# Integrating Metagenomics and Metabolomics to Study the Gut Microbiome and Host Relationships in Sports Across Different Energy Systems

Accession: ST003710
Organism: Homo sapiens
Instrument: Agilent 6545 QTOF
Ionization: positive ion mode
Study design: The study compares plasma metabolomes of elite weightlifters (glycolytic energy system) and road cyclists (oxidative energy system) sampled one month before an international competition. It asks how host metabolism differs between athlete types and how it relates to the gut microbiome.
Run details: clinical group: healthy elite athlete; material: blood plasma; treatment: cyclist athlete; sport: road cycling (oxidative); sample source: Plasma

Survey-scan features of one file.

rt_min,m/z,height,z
15.43,797.589,5.3e3,-
15.43,841.456,2.1e3,1
15.43,739.567,1.8e3,-
15.43,733.663,1.4e3,-
15.44,825.483,7.9e3,-
15.44,740.520,4.1e3,-
15.44,805.500,3.7e3,-
15.44,741.581,1.9e3,-
15.44,719.538,1.8e3,-
15.44,944.468,1.4e3,-
15.44,379.244,1.4e3,-
15.46,496.421,8.0e3,1
15.46,717.591,7.7e3,-
15.46,803.539,3.3e3,-
15.46,775.590,2.4e3,-
15.46,380.250,2.3e3,-
15.46,785.491,2.0e3,1
15.46,731.026,1.9e3,1
15.46,856.637,1.8e3,-
15.46,771.028,1.7e3,-
15.46,794.517,1.6e3,-
15.46,819.567,1.3e3,-
15.46,801.619,1.3e3,-
15.48,741.532,8.4e3,-
15.48,733.611,4.8e3,-
15.48,264.269,4.5e3,-
15.48,104.107,2.6e3,-
15.48,728.564,2.5e3,-
15.48,768.670,2.3e3,-
15.48,822.668,1.9e3,-
15.48,818.510,1.7e3,-
15.48,846.637,1.5e3,-
15.48,829.690,1.4e3,-
15.51,355.070,8.4e3,-
15.51,739.517,6.3e3,-
15.51,452.395,5.3e3,-
15.51,824.473,3.7e3,-
15.51,803.496,3.4e3,-
15.51,408.368,3.3e3,-
15.51,435.369,3.1e3,-
